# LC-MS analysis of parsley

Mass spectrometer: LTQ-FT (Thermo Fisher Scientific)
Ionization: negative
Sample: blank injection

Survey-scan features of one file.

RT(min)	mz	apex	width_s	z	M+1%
0.28	581.587	1.8e3	24	-	-
0.28	526.205	1.7e3	18	-	-
0.33	613.905	1.3e3	16	-	-
0.33	480.450	1.3e3	18	-	-
0.33	690.640	1.1e3	16	-	-
0.37	581.596	2.0e3	16	-	-
0.37	552.518	1.1e3	18	-	-
0.37	442.015	8.5e2	29	-	-
0.42	613.922	9.5e2	17	-	-
0.50	526.217	1.5e3	16	-	-
0.56	581.626	1.7e3	29	-	-
0.56	690.673	1.0e3	39	-	-
0.60	736.707	1.0e3	29	-	-
0.60	690.662	9.8e2	29	-	-
0.60	552.534	9.1e2	21	-	-
0.65	581.618	1.8e3	35	-	-
0.65	650.038	1.5e3	15	-	-
0.65	613.928	1.1e3	29	-	-
0.69	650.057	1.2e3	29	-	-
0.69	581.640	1.0e3	7	-	-
0.69	526.246	9.1e2	13	-	-
0.77	736.717	1.1e3	45	-	-
0.81	650.045	1.6e3	21	-	-
0.81	526.236	1.5e3	29	-	-
0.81	480.477	1.2e3	34	-	-
0.81	690.681	9.7e2	15	-	-
0.81	1381.322	9.3e2	39	-	-
0.81	552.547	9.1e2	29	-	-
0.86	613.936	1.3e3	43	-	-
0.90	526.230	1.7e3	39	-	-
0.90	581.632	1.3e3	23	-	-
0.90	480.472	1.2e3	38	-	-
0.90	552.540	1.0e3	29	-	-
0.99	480.456	1.1e3	44	-	-
1.03	526.203	1.2e3	14	-	-
1.03	650.011	1.2e3	11	-	-
1.03	480.449	9.5e2	19	-	-
1.09	581.607	1.9e3	14	-	-
1.09	526.221	1.7e3	48	-	-
1.09	650.030	1.6e3	14	-	-
